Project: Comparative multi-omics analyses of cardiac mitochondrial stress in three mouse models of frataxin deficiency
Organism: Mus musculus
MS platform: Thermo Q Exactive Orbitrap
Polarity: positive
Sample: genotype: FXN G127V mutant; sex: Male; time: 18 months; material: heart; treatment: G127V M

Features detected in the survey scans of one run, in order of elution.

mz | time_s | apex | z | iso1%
241.105 | 127 | 1.9e5 | - | -
239.089 | 127 | 1.7e5 | - | -
234.134 | 127 | 1.7e5 | - | -
207.159 | 127 | 1.5e5 | - | -
249.170 | 127 | 1.3e5 | - | -
653.415 | 127 | 1.2e5 | - | -
372.223 | 127 | 1.1e5 | - | -
379.249 | 127 | 8.3e4 | 2 | 40
224.186 | 127 | 7.1e4 | - | -
401.262 | 127 | 7.0e4 | 2 | 43
173.081 | 127 | 6.9e4 | - | -
310.222 | 127 | 6.6e4 | - | -
356.264 | 127 | 5.8e4 | - | -
519.321 | 127 | 5.5e4 | - | -
697.361 | 127 | 4.7e4 | - | -
741.389 | 127 | 3.7e4 | - | -
430.301 | 127 | 3.2e4 | - | -
267.159 | 127 | 2.7e4 | - | -
518.318 | 128 | 2.6e5 | 2 | 51
377.233 | 128 | 1.9e5 | 2 | 45
696.438 | 128 | 1.7e5 | 1 | 33
265.165 | 128 | 1.4e5 | - | -
328.196 | 128 | 1.2e5 | - | -
399.748 | 128 | 1.2e5 | 2 | 39
175.133 | 128 | 8.9e4 | - | -
386.275 | 128 | 6.6e4 | - | -
272.134 | 128 | 5.8e4 | - | -
242.175 | 128 | 4.6e4 | - | -
610.391 | 128 | 4.5e4 | - | -
295.211 | 128 | 4.2e4 | - | -
312.238 | 128 | 3.5e4 | - | -
252.181 | 128 | 3.4e4 | - | -
214.180 | 128 | 3.3e4 | - | -
282.191 | 130 | 8.7e4 | - | -
211.133 | 130 | 7.2e4 | - | -
289.141 | 130 | 5.2e4 | - | -
242.123 | 130 | 5.0e4 | - | -
468.317 | 130 | 2.9e4 | - | -
284.170 | 131 | 1.3e5 | - | -
325.222 | 131 | 8.6e4 | - | -
342.249 | 131 | 8.5e4 | - | -
312.202 | 131 | 7.3e4 | - | -
274.201 | 131 | 6.1e4 | - | -
569.314 | 131 | 5.1e4 | - | -
229.144 | 131 | 4.5e4 | - | -
651.900 | 131 | 3.8e4 | - | -
338.200 | 131 | 3.4e4 | - | -
540.832 | 132 | 1.8e5 | - | -
496.304 | 132 | 1.7e5 | 2 | 46
191.128 | 132 | 1.5e5 | - | -
632.385 | 132 | 1.2e5 | 1 | 31
402.270 | 132 | 9.5e4 | - | -
548.364 | 132 | 9.4e4 | - | -
208.154 | 132 | 8.8e4 | - | -
347.204 | 132 | 6.8e4 | - | -
653.336 | 132 | 6.5e4 | - | -
592.390 | 132 | 6.2e4 | - | -
546.353 | 132 | 5.7e4 | - | -
720.438 | 132 | 4.9e4 | - | -
298.223 | 132 | 3.9e4 | - | -
541.262 | 132 | 3.8e4 | - | -
430.265 | 132 | 3.7e4 | - | -
228.144 | 132 | 3.6e4 | - | -
281.196 | 132 | 3.5e4 | - | -
335.217 | 132 | 3.5e4 | - | -
288.180 | 132 | 3.1e4 | - | -
115.075 | 132 | 3.1e4 | - | -
625.283 | 132 | 2.8e4 | - | -
72.041 | 132 | 2.8e4 | - | -
272.258 | 132 | 2.7e4 | - | -
504.338 | 134 | 1.5e5 | - | -
565.283 | 134 | 1.2e5 | 1 | 23
481.262 | 134 | 1.1e5 | - | -
474.292 | 134 | 1.0e5 | 2 | 48
609.310 | 134 | 8.9e4 | - | -
223.118 | 134 | 8.5e4 | - | -
525.288 | 134 | 8.5e4 | - | -
240.144 | 134 | 8.3e4 | - | -
237.170 | 134 | 7.0e4 | - | -
268.175 | 134 | 6.8e4 | - | -
676.412 | 134 | 6.6e4 | - | -
246.170 | 134 | 4.3e4 | - | -
173.165 | 134 | 3.9e4 | - | -
156.066 | 134 | 2.9e4 | - | -
178.050 | 134 | 2.7e4 | - | -
588.359 | 135 | 1.1e5 | 1 | 35
190.123 | 135 | 9.4e4 | - | -
287.244 | 135 | 6.3e4 | - | -
232.118 | 135 | 4.7e4 | - | -
410.275 | 135 | 3.9e4 | - | -
107.070 | 135 | 3.5e4 | - | -
183.102 | 135 | 3.3e4 | - | -
216.196 | 135 | 3.2e4 | - | -
162.076 | 135 | 3.0e4 | - | -
358.243 | 136 | 7.4e4 | - | -
497.236 | 136 | 5.4e4 | - | -
452.278 | 136 | 4.5e4 | - | -
218.139 | 136 | 3.4e4 | - | -
291.199 | 138 | 3.2e5 | 1 | 19
496.340 | 138 | 2.0e5 | 1 | 29
460.312 | 138 | 2.0e5 | 1 | 22
246.152 | 138 | 6.7e4 | - | -
158.118 | 138 | 5.1e4 | - | -
437.236 | 139 | 1.8e5 | 1 | 18
544.333 | 139 | 1.3e5 | 1 | 31
521.257 | 139 | 1.0e5 | 1 | 29
453.210 | 139 | 8.9e4 | - | -
117.091 | 139 | 7.9e4 | - | -
415.254 | 139 | 7.0e4 | - | -
179.091 | 139 | 5.4e4 | - | -
192.138 | 139 | 5.0e4 | - | -
196.118 | 139 | 4.7e4 | - | -
178.986 | 139 | 2.6e4 | - | -
416.285 | 140 | 3.2e5 | 1 | 22
393.209 | 140 | 2.8e5 | 1 | 17
238.201 | 140 | 2.7e5 | 1 | 11
371.228 | 140 | 2.1e5 | 1 | 14
500.307 | 140 | 1.5e5 | 1 | 26
477.231 | 140 | 1.0e5 | - | -
314.217 | 140 | 7.0e4 | - | -
223.154 | 140 | 6.8e4 | - | -
162.128 | 140 | 4.7e4 | - | -
224.149 | 140 | 3.4e4 | - | -
290.142 | 140 | 2.9e4 | - | -
176.107 | 141 | 3.2e5 | - | -
409.183 | 141 | 1.1e5 | - | -
281.971 | 141 | 4.4e4 | - | -
148.112 | 141 | 4.3e4 | - | -
284.972 | 141 | 3.7e4 | - | -
182.154 | 141 | 2.7e4 | - | -
145.134 | 141 | 2.7e4 | - | -
428.249 | 143 | 3.3e5 | 1 | 19
456.280 | 143 | 1.6e5 | 1 | 19
230.248 | 143 | 8.3e4 | - | -
411.222 | 143 | 4.6e4 | - | -
352.233 | 143 | 3.3e4 | - | -
506.318 | 143 | 2.7e4 | - | -
319.055 | 143 | 2.5e4 | - | -
365.157 | 144 | 1.2e5 | - | -
433.205 | 144 | 6.8e4 | - | -
135.102 | 144 | 5.2e4 | - | -
253.165 | 144 | 4.5e4 | - | -
267.180 | 144 | 4.5e4 | - | -
289.162 | 144 | 4.2e4 | - | -
370.295 | 144 | 4.1e4 | - | -
212.165 | 144 | 4.1e4 | - | -
482.325 | 144 | 2.5e4 | - | -
322.057 | 145 | 2.2e5 | 1 | 15
107.967 | 145 | 1.7e5 | - | -
178.123 | 145 | 1.5e5 | - | -
156.138 | 145 | 7.0e4 | - | -
166.123 | 145 | 3.4e4 | - | -
232.154 | 145 | 3.3e4 | - | -
200.128 | 145 | 3.1e4 | - | -
152.057 | 145 | 2.7e4 | - | -
367.196 | 147 | 6.1e4 | - | -
208.935 | 147 | 2.8e4 | - | -
187.144 | 148 | 1.2e5 | - | -
384.223 | 148 | 1.1e5 | - | -
412.254 | 148 | 1.1e5 | - | -
321.131 | 148 | 9.1e4 | - | -
368.280 | 148 | 5.8e4 | - | -
462.291 | 148 | 4.7e4 | - | -
172.133 | 148 | 4.3e4 | - | -
291.145 | 148 | 3.8e4 | - | -
262.111 | 148 | 3.5e4 | - | -
188.107 | 148 | 3.0e4 | - | -
148.993 | 149 | 1.2e5 | - | -
344.280 | 149 | 9.9e4 | 1 | 22
209.139 | 149 | 9.9e4 | - | -
199.144 | 149 | 7.1e4 | - | -
389.178 | 149 | 4.4e4 | - | -
101.107 | 149 | 3.9e4 | - | -
208.133 | 149 | 3.8e4 | - | -
179.128 | 149 | 3.7e4 | - | -
249.094 | 149 | 2.8e4 | - | -
244.191 | 149 | 2.5e4 | - | -
254.196 | 151 | 5.3e4 | - | -
199.108 | 151 | 3.8e4 | - | -
123.941 | 151 | 2.8e4 | - | -
100.112 | 152 | 1.7e5 | - | -
152.107 | 152 | 3.9e4 | - | -
156.102 | 152 | 3.6e4 | - | -
186.113 | 153 | 2.6e5 | - | -
418.265 | 153 | 7.6e4 | - | -
368.228 | 153 | 5.1e4 | - | -
323.170 | 153 | 4.7e4 | - | -
165.066 | 153 | 3.3e4 | - | -
297.202 | 153 | 3.1e4 | - | -
148.076 | 153 | 3.0e4 | - | -
94.065 | 153 | 2.7e4 | - | -
190.144 | 153 | 2.7e4 | - | -
238.165 | 153 | 2.5e4 | - | -
202.969 | 153 | 2.5e4 | - | -
308.280 | 153 | 2.5e4 | - | -
342.264 | 155 | 1.3e5 | 1 | 20
260.095 | 155 | 4.9e4 | - | -
146.096 | 155 | 4.8e4 | - | -
340.197 | 155 | 3.6e4 | - | -
297.167 | 155 | 2.9e4 | - | -
